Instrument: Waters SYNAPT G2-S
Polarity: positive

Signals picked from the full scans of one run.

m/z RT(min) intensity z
446.267 18.04 3.7e2 -
111.092 18.10 4.4e2 -
158.013 18.12 4.1e2 -
170.128 18.17 3.9e2 -
491.280 18.17 3.6e2 -
111.092 18.18 3.9e2 -
291.137 18.24 4.0e2 -
301.287 18.24 3.2e2 -
447.251 18.29 5.0e2 -
373.316 18.32 5.4e2 -
446.268 18.33 3.2e2 1
140.002 18.41 6.0e2 -
491.278 18.41 3.8e2 -
158.996 18.41 7.8e2 -
447.253 18.42 4.4e2 -
446.267 18.42 3.2e2 -
111.092 18.47 4.6e2 -
491.282 18.47 4.2e2 -
158.013 18.48 3.6e2 -
291.137 18.49 3.8e2 -
447.256 18.50 3.2e2 -
373.310 18.62 6.6e2 -
140.002 18.62 6.0e2 -
111.092 18.62 3.7e2 -
491.279 18.65 3.6e2 -
446.265 18.69 3.3e2 -
158.013 18.69 3.7e2 -
491.277 18.71 5.5e2 -
291.136 18.71 3.5e2 -
140.002 18.77 6.0e2 -
158.012 18.82 3.9e2 -
111.092 18.86 3.9e2 -
446.269 18.89 3.3e2 -
170.128 18.93 3.7e2 -
447.255 18.93 3.4e2 -
291.136 18.94 3.9e2 -
140.002 18.95 5.3e2 -
446.268 19.04 3.7e2 -
447.252 19.05 6.0e2 1
111.092 19.06 3.6e2 -
111.092 19.14 4.2e2 -
491.276 19.14 3.9e2 1
111.093 19.20 3.5e2 -
170.129 19.21 3.2e2 -
140.003 19.22 4.3e2 -
158.012 19.27 3.8e2 -
447.251 19.39 5.1e2 -
111.092 19.43 3.8e2 -
373.314 19.56 5.4e2 -
158.012 19.56 3.7e2 -
140.002 19.56 5.4e2 -
491.278 19.58 6.0e2 -
291.136 19.58 4.2e2 -
447.251 19.61 4.5e2 -
111.092 19.62 4.4e2 -
170.129 19.66 3.4e2 -
491.278 19.70 6.1e2 -
446.267 19.71 4.0e2 -
491.275 19.77 4.2e2 -
447.252 19.80 5.9e2 -
158.012 19.81 4.2e2 -
373.313 19.89 5.4e2 -
111.092 19.92 3.8e2 -
373.315 19.93 5.3e2 -
170.129 19.94 3.4e2 -
291.137 20.02 3.2e2 -
158.997 20.04 7.0e2 -
291.139 20.08 3.6e2 -
491.278 20.09 5.5e2 -
158.012 20.09 4.5e2 -
446.267 20.11 3.9e2 -
111.092 20.11 5.7e2 -
373.315 20.13 5.8e2 -
491.278 20.19 5.7e2 1
111.092 20.23 3.5e2 -
447.254 20.24 3.7e2 -
491.278 20.25 4.3e2 -
140.002 20.31 5.3e2 -
446.271 20.35 3.4e2 -
111.092 20.37 3.2e2 -
291.136 20.37 3.8e2 -
167.154 20.40 3.2e2 -
373.313 20.41 4.4e2 -
140.002 20.44 5.6e2 -
491.278 20.45 4.4e2 -
373.313 20.48 3.8e2 -
446.266 20.56 3.6e2 -
171.149 20.56 3.2e2 -
373.314 20.56 4.8e2 -
170.128 20.56 4.3e2 -
111.091 20.57 4.4e2 -
491.278 20.60 5.3e2 1
158.012 20.62 3.2e2 -
447.251 20.64 6.6e2 -
446.268 20.64 4.1e2 -
167.153 20.66 3.6e2 -
170.128 20.68 3.8e2 -
373.313 20.80 4.4e2 -
291.137 20.80 3.4e2 -
111.091 20.81 4.4e2 -
170.129 20.87 3.4e2 -
446.268 20.93 4.2e2 -
373.314 20.94 4.4e2 -
446.264 20.98 3.7e2 -
171.150 20.99 3.7e2 -
491.275 21.00 4.9e2 -
291.136 21.01 3.8e2 -
491.281 21.04 4.7e2 -
111.092 21.05 3.8e2 -
301.285 21.09 3.2e2 -
158.012 21.09 4.6e2 -
291.136 21.12 4.0e2 -
111.092 21.22 4.3e2 -
111.091 21.25 3.2e2 -
447.251 21.26 5.6e2 -
373.315 21.31 3.4e2 -
158.012 21.32 3.3e2 -
111.092 21.35 4.3e2 -
140.002 21.41 6.9e2 -
491.277 21.42 5.6e2 -
373.313 21.43 3.7e2 -
158.012 21.43 3.6e2 -
291.137 21.43 4.2e2 1
158.014 21.48 3.5e2 -
446.269 21.51 3.9e2 -
373.314 21.54 4.4e2 -
167.155 21.54 3.3e2 -
170.128 21.60 3.3e2 -
373.312 21.60 4.0e2 -
167.155 21.60 3.2e2 -
158.013 21.68 3.9e2 -
491.276 21.71 3.4e2 -
111.092 21.75 3.7e2 -
291.137 21.76 3.8e2 -
446.267 21.81 3.6e2 -
111.092 21.81 3.9e2 -
491.276 21.87 4.3e2 -
447.252 21.92 5.3e2 -
111.093 21.94 3.6e2 -
291.137 21.94 3.2e2 -
491.275 21.98 4.3e2 -
111.092 22.01 3.3e2 -
491.281 22.07 3.9e2 -
158.012 22.08 3.3e2 -
373.314 22.08 3.1e2 -
491.277 22.10 4.4e2 1
291.137 22.16 5.1e2 -
491.277 22.19 5.0e2 1
111.092 22.19 3.6e2 -
170.129 22.22 3.8e2 -
446.266 22.24 3.5e2 -
111.092 22.34 3.7e2 -
291.137 22.35 3.4e2 -
140.002 22.35 5.5e2 -
170.129 22.47 3.2e2 -
447.251 22.48 5.8e2 -
495.227 22.52 3.2e2 1
111.092 22.55 4.0e2 -
170.129 22.58 3.6e2 -
158.996 22.58 6.3e2 -
291.136 22.61 3.2e2 -
158.012 22.64 3.3e2 -
167.154 22.69 3.2e2 -
447.251 22.70 7.2e2 -
491.277 22.73 4.3e2 -
291.134 22.74 3.3e2 -
158.012 22.80 4.0e2 -
466.314 22.97 3.6e2 -
446.267 22.97 3.5e2 -
291.136 22.99 3.3e2 -
111.092 22.99 4.4e2 -
491.276 23.02 4.4e2 -
167.154 23.02 3.2e2 -
170.129 23.04 4.2e2 -
158.013 23.08 4.1e2 -
466.314 23.10 6.4e2 -
111.092 23.12 3.7e2 -
495.229 23.18 4.2e2 -
291.137 23.19 3.3e2 -
467.318 23.21 4.0e2 -
111.092 23.23 4.1e2 -
158.012 23.28 3.2e2 -
140.002 23.28 6.8e2 -
167.154 23.28 3.4e2 -
491.278 23.36 4.9e2 -
446.268 23.40 4.1e2 -
337.253 23.47 3.3e2 -
510.278 23.47 4.4e2 -
240.231 23.48 3.2e2 -
447.251 23.48 6.8e2 -
495.225 23.48 3.3e2 -
449.310 23.50 3.8e2 -
491.273 23.51 3.4e2 -
373.312 23.52 3.4e2 -
158.012 23.52 3.2e2 -
111.092 23.52 3.7e2 -
111.091 23.54 4.1e2 -
504.264 23.56 4.3e2 -
291.135 23.56 3.1e2 -
291.137 23.57 3.5e2 1
